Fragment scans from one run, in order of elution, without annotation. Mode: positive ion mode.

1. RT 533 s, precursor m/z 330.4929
155.010, 130
188.029, 126
206.938, 105
233.089, 259
251.099, 124
281.972, 108
288.283, 114
289.151, 999
290.155, 141
291.173, 159
303.097, 132
307.164, 126
313.207, 112
327.198, 105

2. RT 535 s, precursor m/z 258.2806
136.121, 999
137.130, 855
145.058, 902
146.927, 757
186.924, 855
187.070, 709
203.182, 951
207.001, 709
207.958, 902
214.921, 999
214.941, 951
216.980, 789
228.001, 725
234.968, 967

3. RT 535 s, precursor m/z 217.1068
127.969, 766
130.999, 739
131.999, 575
133.998, 616
135.006, 876
156.996, 698
163.145, 999
165.026, 711
165.098, 916
174.075, 698
179.003, 903
183.111, 534
187.117, 465

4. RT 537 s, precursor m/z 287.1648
118.918, 85
124.994, 119
133.098, 81
148.907, 81
179.123, 81
181.025, 83
214.064, 104
227.920, 77
229.214, 85
251.172, 124
269.200, 147
270.223, 82
277.976, 107
287.161, 999

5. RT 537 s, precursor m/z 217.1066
118.942, 98
135.115, 71
140.948, 69
149.135, 81
159.113, 103
174.127, 93
187.113, 75
193.004, 75
195.075, 79
195.100, 66
198.007, 85
215.093, 66
215.122, 90
217.103, 999

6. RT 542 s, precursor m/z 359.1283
110.975, 96
116.051, 96
154.031, 245
172.114, 100
188.018, 95
209.137, 95
243.960, 92
257.140, 96
283.931, 87
308.023, 102
317.210, 100
322.656, 109
357.144, 148
359.123, 999

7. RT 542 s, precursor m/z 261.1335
98.066, 113
101.948, 89
157.908, 100
166.983, 116
173.865, 69
187.961, 113
192.040, 87
203.141, 100
220.116, 71
220.935, 122
220.961, 109
222.191, 94
258.277, 87
261.131, 999

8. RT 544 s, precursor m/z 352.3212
117.074, 83
131.090, 73
172.994, 81
181.936, 75
184.071, 76
206.904, 71
229.048, 77
245.099, 80
251.200, 72
267.069, 75
313.182, 88
321.014, 78
334.292, 80
352.318, 999

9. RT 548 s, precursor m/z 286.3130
136.932, 56
162.947, 42
172.955, 27
184.070, 47
191.194, 29
198.969, 33
262.029, 31
268.297, 67
269.306, 50
276.075, 32
277.151, 91
277.175, 30
284.086, 29
286.311, 999

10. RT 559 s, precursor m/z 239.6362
117.020, 599
118.922, 639
130.963, 719
156.929, 506
165.162, 599
174.947, 599
175.962, 653
181.159, 719
182.971, 546
187.961, 733
193.925, 773
197.128, 599
203.991, 999
218.063, 679

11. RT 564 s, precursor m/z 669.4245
173.120, 107
257.143, 104
257.947, 95
259.083, 98
356.886, 88
368.931, 104
392.380, 100
431.866, 129
455.205, 95
478.000, 102
494.147, 112
598.217, 88
631.624, 121
669.415, 999

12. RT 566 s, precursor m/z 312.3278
167.930, 126
172.085, 131
177.165, 106
193.026, 124
199.168, 122
218.148, 108
250.941, 110
258.165, 130
265.128, 118
279.168, 131
290.701, 114
291.229, 340
298.203, 114
312.324, 999

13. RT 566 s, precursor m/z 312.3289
107.089, 108
109.099, 132
141.116, 108
180.893, 114
197.011, 130
218.107, 134
240.141, 110
244.965, 108
250.935, 130
254.952, 120
284.967, 134
291.237, 120
301.239, 116
312.326, 999

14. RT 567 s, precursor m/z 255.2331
149.133, 654
176.972, 641
186.947, 999
189.117, 679
194.927, 481
196.910, 407
211.118, 469
211.147, 629
212.950, 777
214.055, 456
220.175, 407
239.147, 469
241.099, 617
255.234, 715

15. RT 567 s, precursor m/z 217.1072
97.990, 79
100.986, 62
104.006, 67
123.037, 75
146.997, 64
162.913, 52
174.116, 68
176.980, 54
177.985, 64
179.120, 75
185.053, 60
199.086, 65
215.122, 63
217.104, 999

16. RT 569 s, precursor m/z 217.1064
165.103, 108
176.023, 74
177.012, 91
177.123, 97
195.979, 54
198.074, 91
215.151, 77
215.227, 63
217.104, 999

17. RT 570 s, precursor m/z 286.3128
143.085, 137
147.115, 117
163.038, 117
172.953, 123
194.988, 129
214.000, 121
219.140, 125
243.165, 117
250.982, 143
256.980, 109
257.229, 115
269.965, 107
284.333, 105
286.309, 999

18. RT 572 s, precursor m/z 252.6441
102.925, 111
107.092, 91
109.099, 75
118.922, 537
119.925, 77
121.107, 90
136.931, 999
138.966, 82
145.111, 84
149.123, 88
154.941, 588
172.951, 293
175.949, 78
210.968, 118

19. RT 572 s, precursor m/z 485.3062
120.970, 91
145.998, 65
155.099, 59
365.302, 301
427.256, 135
428.260, 135
443.220, 65
445.268, 999
446.269, 150
461.233, 169
464.285, 62
466.325, 86
479.247, 115
485.300, 175

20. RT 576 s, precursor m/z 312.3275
136.930, 104
149.002, 124
155.020, 112
195.999, 96
219.104, 100
242.917, 110
245.888, 94
265.897, 116
266.995, 88
269.090, 124
271.016, 128
272.933, 116
301.066, 151
312.326, 999

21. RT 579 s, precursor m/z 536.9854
122.068, 653
148.082, 672
199.092, 594
254.145, 613
275.847, 692
309.197, 712
383.155, 574
402.162, 633
455.001, 682
486.769, 732
493.992, 672
501.184, 663
511.920, 643
535.333, 999

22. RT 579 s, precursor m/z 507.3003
104.108, 281
125.000, 236
184.072, 999
197.201, 92
363.333, 78
398.304, 107
430.250, 77
445.114, 79
464.457, 87
485.154, 77
485.874, 78
489.248, 95
496.432, 101
507.295, 188

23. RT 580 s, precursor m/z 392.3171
131.156, 106
247.060, 104
250.094, 111
271.931, 107
284.958, 125
285.911, 126
293.940, 104
305.127, 116
346.092, 100
349.016, 140
358.008, 210
360.119, 128
363.117, 106
392.314, 999

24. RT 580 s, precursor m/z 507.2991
104.108, 370
140.083, 174
146.089, 190
163.018, 209
167.990, 202
184.071, 999
209.117, 171
214.985, 174
289.183, 180
327.289, 283
421.739, 171
450.479, 193
478.285, 218
505.288, 458

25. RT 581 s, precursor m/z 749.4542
107.085, 419
149.009, 400
247.213, 464
365.134, 593
392.333, 400
406.303, 999
406.332, 767
416.155, 477
485.803, 496
537.668, 419
543.118, 387
746.443, 374
747.041, 374
747.954, 439

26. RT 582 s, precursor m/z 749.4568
133.094, 125
133.908, 161
141.048, 123
144.075, 139
184.075, 114
320.910, 120
360.187, 118
557.840, 139
705.416, 121
706.402, 141
721.315, 149
746.715, 114
746.959, 123
749.452, 999

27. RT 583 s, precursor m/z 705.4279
131.074, 30
133.087, 27
184.072, 49
309.194, 32
365.135, 999
365.199, 29
366.138, 203
367.142, 38
489.006, 28
644.010, 36
645.011, 30
701.563, 30
703.467, 38
705.419, 331

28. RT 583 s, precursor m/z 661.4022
121.065, 107
133.085, 134
224.126, 96
243.150, 112
292.236, 109
315.168, 115
365.138, 357
379.080, 98
516.804, 129
557.140, 103
575.319, 110
589.473, 105
639.406, 109
661.392, 999

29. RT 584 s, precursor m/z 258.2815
104.079, 78
133.101, 57
136.944, 84
145.106, 63
149.043, 80
157.908, 63
176.938, 59
197.025, 63
205.041, 72
210.991, 66
232.992, 57
235.942, 66
256.297, 135
258.279, 999

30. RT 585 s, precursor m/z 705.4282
146.093, 113
155.099, 117
184.075, 125
209.111, 92
388.286, 166
391.317, 97
419.168, 94
628.233, 97
643.398, 108
644.016, 125
645.009, 115
683.786, 95
703.435, 102
705.424, 999

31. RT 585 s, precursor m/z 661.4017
241.109, 97
243.150, 94
341.207, 104
362.913, 999
364.912, 467
365.135, 296
380.924, 293
382.920, 151
614.977, 104
625.821, 94
658.396, 95
658.994, 98
659.029, 95
659.425, 117

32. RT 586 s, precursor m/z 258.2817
115.076, 62
142.080, 62
152.931, 56
156.971, 60
181.100, 50
215.134, 71
215.218, 48
219.847, 65
233.917, 83
256.300, 299
258.278, 999

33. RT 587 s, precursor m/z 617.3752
99.993, 113
105.073, 110
133.092, 105
155.010, 100
271.224, 144
287.196, 127
314.118, 117
435.218, 103
449.740, 112
540.006, 165
559.199, 100
573.350, 103
615.393, 115
617.367, 999

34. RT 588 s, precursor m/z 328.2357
86.938, 285
134.106, 254
151.113, 272
153.009, 303
252.982, 334
280.144, 232
285.136, 236
285.277, 392
286.306, 236
303.287, 236
310.302, 285
326.219, 236
326.337, 508
328.233, 999

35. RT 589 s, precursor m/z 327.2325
97.100, 105
105.068, 104
117.065, 109
181.078, 104
197.137, 112
222.980, 116
285.159, 126
286.302, 157
303.180, 137
303.273, 104
310.309, 100
325.171, 105
325.212, 188
327.229, 999

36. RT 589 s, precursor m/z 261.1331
121.068, 58
133.096, 76
145.025, 74
154.911, 67
183.028, 84
222.180, 78
228.115, 80
244.175, 65
248.093, 105
249.094, 77
257.938, 76
258.943, 63
259.282, 235
261.132, 999

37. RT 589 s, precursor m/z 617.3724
248.206, 244
269.945, 208
271.229, 211
322.974, 198
350.270, 270
386.939, 201
414.986, 224
532.953, 231
540.004, 425
592.686, 204
614.875, 224
614.985, 208
615.353, 201
617.368, 999

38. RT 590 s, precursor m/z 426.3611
220.935, 157
250.938, 145
283.247, 190
299.197, 142
319.200, 268
335.311, 145
337.204, 240
355.223, 195
364.715, 159
367.278, 145
367.319, 150
381.008, 150
424.309, 150
426.358, 999

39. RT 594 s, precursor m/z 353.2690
114.123, 95
142.961, 81
146.961, 96
173.131, 75
177.086, 110
184.887, 76
185.096, 75
241.016, 76
313.291, 85
331.304, 86
332.170, 82
335.288, 93
351.246, 146
353.265, 999

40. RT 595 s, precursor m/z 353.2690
112.112, 131
134.094, 135
171.970, 115
183.141, 107
184.080, 118
203.914, 118
210.183, 124
219.992, 111
262.252, 148
297.983, 120
316.958, 104
351.004, 148
351.310, 118
353.264, 999

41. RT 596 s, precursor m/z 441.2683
121.063, 914
134.999, 816
141.050, 760
170.091, 746
221.207, 914
242.926, 802
251.885, 901
295.974, 774
302.373, 802
387.123, 802
419.229, 788
438.483, 732
438.750, 999
439.188, 914

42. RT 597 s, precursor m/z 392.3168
116.053, 94
166.066, 105
224.061, 97
233.065, 99
338.998, 107
348.663, 110
349.000, 95
349.117, 102
350.263, 99
362.749, 109
372.241, 115
372.276, 107
390.290, 169
392.312, 999

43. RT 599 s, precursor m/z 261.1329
97.995, 74
101.948, 68
131.072, 91
141.071, 72
151.118, 77
157.008, 76
173.008, 69
187.176, 72
203.139, 85
219.104, 69
242.161, 66
258.283, 76
259.280, 267
261.131, 999

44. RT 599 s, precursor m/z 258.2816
118.918, 560
136.931, 789
147.120, 450
160.979, 500
173.110, 560
188.944, 540
215.926, 909
217.044, 760
223.058, 500
232.892, 579
238.118, 600
253.137, 480
256.260, 999
256.293, 799

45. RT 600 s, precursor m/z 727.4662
199.092, 26
327.243, 28
328.232, 24
360.932, 27
385.133, 25
389.826, 27
460.913, 32
540.015, 23
683.896, 26
690.375, 24
693.967, 23
725.258, 32
725.350, 25
727.458, 999

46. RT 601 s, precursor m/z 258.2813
97.987, 106
105.071, 119
125.059, 106
133.046, 165
176.005, 121
196.916, 114
198.935, 112
203.179, 114
211.101, 119
215.137, 108
217.117, 110
219.090, 119
254.939, 123
258.279, 999

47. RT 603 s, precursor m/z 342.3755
140.989, 80
174.183, 102
202.213, 70
210.968, 70
230.244, 141
251.042, 59
260.087, 58
267.085, 64
276.952, 57
301.142, 81
325.835, 56
333.088, 71
340.223, 54
342.371, 999

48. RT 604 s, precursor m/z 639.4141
169.080, 16
244.128, 21
306.122, 16
327.226, 26
339.190, 23
347.171, 16
348.046, 20
349.161, 15
357.227, 26
441.083, 17
514.273, 19
523.216, 15
553.299, 36
639.407, 999

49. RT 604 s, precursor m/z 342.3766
107.993, 63
146.970, 66
154.127, 55
156.178, 69
174.186, 72
230.248, 114
231.010, 68
231.251, 58
262.777, 91
264.095, 77
323.221, 64
325.206, 56
340.231, 62
342.372, 999

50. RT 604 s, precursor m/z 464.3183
127.039, 729
150.131, 764
256.030, 623
277.717, 999
322.960, 905
345.238, 682
349.887, 623
391.187, 646
405.229, 670
422.815, 705
434.239, 729
444.105, 682
446.757, 705
462.353, 623

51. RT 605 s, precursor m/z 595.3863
127.033, 24
171.061, 26
236.970, 25
243.125, 23
257.152, 24
264.956, 20
308.253, 56
327.230, 25
331.184, 20
509.267, 58
510.281, 32
525.276, 23
536.515, 25
595.381, 999

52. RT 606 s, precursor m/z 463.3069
117.997, 89
144.053, 80
171.063, 101
173.081, 88
186.088, 102
192.131, 91
199.098, 92
200.944, 79
337.231, 92
346.103, 91
364.118, 85
376.175, 89
398.252, 96
463.302, 999

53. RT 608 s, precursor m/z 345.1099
124.997, 77
156.138, 319
163.086, 69
180.923, 75
198.968, 76
218.978, 85
248.915, 80
258.190, 69
277.926, 85
291.167, 80
299.672, 89
342.369, 122
343.367, 77
345.105, 999

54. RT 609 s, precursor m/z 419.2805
104.110, 57
127.045, 69
156.125, 47
184.073, 73
198.968, 59
224.105, 49
231.019, 53
252.941, 64
260.000, 71
313.192, 53
329.957, 47
333.175, 48
379.138, 58
419.278, 999

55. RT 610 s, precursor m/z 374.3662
100.986, 56
184.079, 56
198.982, 51
221.153, 66
241.975, 56
290.680, 61
298.915, 61
325.124, 57
326.344, 130
327.345, 119
332.148, 69
332.652, 55
348.001, 52
374.361, 999

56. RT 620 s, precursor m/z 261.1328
130.931, 59
135.003, 72
156.090, 61
168.974, 34
170.941, 67
200.792, 89
219.898, 56
222.176, 63
222.978, 60
238.115, 70
246.132, 87
259.285, 166
261.131, 999

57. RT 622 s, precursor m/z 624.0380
287.945, 24
290.929, 23
331.954, 31
393.970, 37
413.969, 34
415.973, 26
455.985, 46
475.989, 71
477.987, 43
540.006, 137
541.011, 30
558.015, 59
622.029, 999
624.030, 27

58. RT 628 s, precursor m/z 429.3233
105.077, 106
130.028, 84
145.102, 97
173.086, 81
263.200, 89
277.263, 86
311.297, 94
315.140, 97
353.178, 87
389.196, 94
408.215, 95
427.201, 89
427.806, 82
429.317, 999

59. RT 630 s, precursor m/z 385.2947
106.089, 84
151.035, 82
174.903, 90
197.143, 81
261.148, 79
262.249, 82
275.137, 81
311.164, 95
327.025, 79
327.228, 179
343.227, 97
344.019, 79
373.152, 85
385.291, 999

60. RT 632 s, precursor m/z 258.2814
105.073, 138
115.001, 149
146.994, 119
173.099, 130
192.183, 154
214.108, 154
217.088, 168
219.113, 114
221.796, 116
227.223, 195
234.993, 125
256.256, 157
256.301, 149
258.278, 999

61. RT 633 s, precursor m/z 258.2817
134.092, 129
134.962, 176
140.153, 156
177.897, 189
179.059, 200
204.082, 151
207.118, 123
215.917, 170
216.202, 167
220.943, 137
235.169, 189
243.119, 159
256.259, 167
258.280, 999

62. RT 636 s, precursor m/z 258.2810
135.080, 137
143.927, 156
174.897, 107
181.191, 137
202.958, 153
215.200, 296
216.886, 131
219.903, 199
233.211, 110
240.278, 147
244.113, 180
251.901, 168
256.161, 134
258.278, 999

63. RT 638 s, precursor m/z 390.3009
118.920, 682
149.027, 780
209.966, 816
214.991, 731
245.149, 609
249.079, 621
255.184, 828
305.134, 609
317.103, 658
349.094, 841
370.260, 999
371.270, 670
372.279, 621
388.289, 682

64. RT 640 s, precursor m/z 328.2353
107.088, 392
127.888, 282
154.899, 315
227.992, 353
233.065, 298
234.142, 287
237.063, 381
246.857, 392
254.114, 315
270.230, 364
286.308, 718
287.348, 293
326.199, 364
328.233, 999

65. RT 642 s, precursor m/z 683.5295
326.236, 143
338.237, 999
339.240, 166
344.245, 153
356.247, 603
357.255, 250
384.240, 446
385.246, 130
386.241, 204
402.250, 143
637.515, 190
638.522, 171
639.525, 95
683.522, 652

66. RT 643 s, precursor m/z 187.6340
97.989, 999
116.004, 525
116.949, 500
118.940, 491
134.096, 551
142.158, 508
145.929, 508
145.949, 465
148.109, 439
149.121, 465
170.123, 637
183.192, 517
185.961, 482
186.116, 500

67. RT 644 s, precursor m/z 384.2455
297.213, 264
308.225, 358
322.271, 192
326.237, 319
327.243, 223
332.255, 313
338.237, 427
339.241, 253
344.252, 327
356.243, 337
362.260, 286
363.872, 174
364.673, 174
384.242, 999

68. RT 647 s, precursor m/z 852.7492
104.106, 80
176.065, 81
226.957, 97
322.269, 862
324.272, 163
356.263, 87
419.136, 87
553.461, 999
554.461, 164
555.476, 218
556.337, 83
564.847, 98
670.642, 90
827.034, 86

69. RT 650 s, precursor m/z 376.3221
136.932, 59
190.894, 63
192.923, 51
194.994, 50
198.969, 67
200.152, 73
214.938, 70
315.125, 62
315.182, 56
334.950, 46
337.167, 107
349.191, 54
361.136, 45
376.319, 999

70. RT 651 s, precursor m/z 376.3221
136.005, 63
191.070, 72
230.886, 73
233.956, 62
242.291, 64
244.111, 84
276.886, 62
295.194, 81
306.958, 62
310.918, 87
317.231, 77
323.952, 93
330.203, 67
376.317, 999

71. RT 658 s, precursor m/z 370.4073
100.974, 153
202.212, 169
230.245, 415
252.922, 151
254.774, 403
297.177, 144
298.172, 172
317.150, 146
323.243, 144
325.088, 183
329.155, 162
329.246, 144
343.181, 153
370.407, 999

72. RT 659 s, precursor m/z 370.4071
137.130, 500
174.871, 521
180.958, 648
202.214, 638
228.235, 531
261.929, 478
268.969, 521
309.211, 648
313.947, 999
327.235, 489
329.246, 478
338.993, 606
349.005, 617
349.087, 606

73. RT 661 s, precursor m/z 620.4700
243.940, 166
289.940, 179
290.932, 152
291.939, 181
351.959, 157
393.971, 287
413.974, 213
415.973, 183
455.982, 406
475.992, 324
477.985, 350
540.004, 999
541.006, 253
558.013, 335

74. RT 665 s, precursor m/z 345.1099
124.999, 51
135.002, 54
156.138, 286
157.139, 60
188.961, 58
189.974, 56
232.041, 64
233.226, 78
243.050, 63
303.877, 59
317.142, 71
326.209, 54
335.151, 59
345.106, 999

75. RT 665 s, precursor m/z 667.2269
156.137, 187
157.140, 47
233.126, 53
290.990, 54
326.953, 52
343.812, 50
345.105, 999
346.109, 348
347.102, 157
348.105, 88
366.146, 51
492.304, 65
602.440, 46
619.039, 73

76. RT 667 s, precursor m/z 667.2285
156.137, 192
157.104, 85
219.143, 114
264.263, 155
283.287, 86
300.856, 83
345.106, 999
346.110, 298
347.105, 137
361.083, 88
485.887, 88
499.279, 95
664.417, 98
665.425, 81

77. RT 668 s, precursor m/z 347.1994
136.932, 92
184.077, 73
206.086, 82
206.998, 92
223.093, 105
277.220, 73
287.307, 102
312.735, 70
316.717, 115
317.146, 80
341.145, 75
345.109, 356
345.314, 85
347.195, 999

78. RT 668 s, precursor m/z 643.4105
96.089, 102
271.228, 143
309.134, 98
325.221, 80
325.268, 130
341.178, 999
341.682, 82
342.182, 294
351.997, 80
356.142, 86
359.193, 201
509.976, 86
553.135, 96
620.317, 86

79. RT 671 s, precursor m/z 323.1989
113.103, 757
135.115, 787
159.080, 742
220.175, 893
226.953, 999
253.112, 863
257.143, 939
259.112, 893
262.226, 863
273.140, 817
285.276, 939
307.258, 847
308.134, 863
321.176, 847

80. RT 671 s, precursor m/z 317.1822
107.081, 114
110.975, 112
112.989, 120
126.067, 128
129.990, 112
164.013, 110
168.039, 112
168.098, 120
216.110, 120
227.095, 135
228.976, 112
263.052, 114
279.224, 159
317.179, 999

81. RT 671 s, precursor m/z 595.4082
97.969, 127
226.004, 107
266.120, 93
302.200, 93
315.009, 95
317.180, 999
318.182, 355
335.188, 645
336.192, 121
372.767, 118
381.257, 113
407.255, 95
449.120, 104
507.876, 95

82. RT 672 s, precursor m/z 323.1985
97.102, 112
248.109, 97
259.896, 147
267.165, 132
277.093, 152
280.707, 158
285.280, 112
292.730, 174
294.924, 103
301.163, 108
304.227, 119
321.253, 136
321.277, 103
323.194, 999

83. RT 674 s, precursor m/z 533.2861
129.999, 427
149.060, 473
205.121, 420
219.178, 442
332.961, 420
394.749, 420
428.823, 427
429.314, 435
433.154, 999
434.163, 656
464.702, 496
485.080, 465
488.826, 442
513.375, 427

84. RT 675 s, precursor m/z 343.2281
121.107, 71
185.898, 69
219.989, 85
233.099, 77
234.941, 69
251.238, 92
263.885, 70
265.903, 66
273.179, 115
304.257, 69
325.270, 149
326.277, 69
341.209, 110
343.224, 999

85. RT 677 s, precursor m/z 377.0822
117.072, 55
147.117, 46
149.099, 50
154.938, 49
189.969, 59
194.952, 49
203.934, 67
310.925, 62
311.188, 54
367.884, 52
374.303, 171
374.764, 48
375.306, 71
377.078, 999

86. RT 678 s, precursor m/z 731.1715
135.006, 91
156.143, 102
179.003, 87
184.073, 287
265.254, 89
274.906, 84
309.309, 83
374.300, 286
377.078, 999
378.078, 115
379.071, 120
380.072, 84
420.963, 92
591.575, 184

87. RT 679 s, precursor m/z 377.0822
119.083, 197
178.102, 208
200.206, 189
206.926, 223
295.043, 178
297.863, 235
308.987, 170
315.253, 220
336.296, 178
344.137, 246
374.302, 564
375.011, 276
375.259, 170
375.305, 999

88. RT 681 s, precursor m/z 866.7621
258.075, 145
336.285, 999
337.288, 504
337.315, 169
408.292, 166
413.876, 133
418.944, 162
515.786, 143
519.281, 145
553.457, 685
554.458, 454
555.454, 128
650.769, 150
655.000, 138

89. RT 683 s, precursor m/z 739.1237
116.052, 249
172.115, 999
173.119, 142
174.112, 60
186.083, 55
265.034, 55
401.024, 549
402.027, 101
403.020, 274
404.025, 67
419.036, 77
650.779, 63
735.479, 117
739.114, 472

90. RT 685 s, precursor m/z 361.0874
116.053, 264
137.138, 54
158.960, 65
172.114, 999
173.119, 69
218.928, 61
226.915, 59
315.037, 54
317.178, 53
325.171, 55
329.683, 53
339.169, 85
342.245, 56
361.083, 156

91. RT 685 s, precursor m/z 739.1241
116.052, 462
117.055, 77
172.115, 999
173.117, 72
174.112, 53
311.937, 36
401.021, 419
402.028, 142
403.020, 254
404.022, 55
419.032, 65
421.025, 42
435.322, 44
739.117, 533

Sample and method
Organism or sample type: Veillonella sp. 6127
Instrument: maXis
Sample: material: biofilm extract
Data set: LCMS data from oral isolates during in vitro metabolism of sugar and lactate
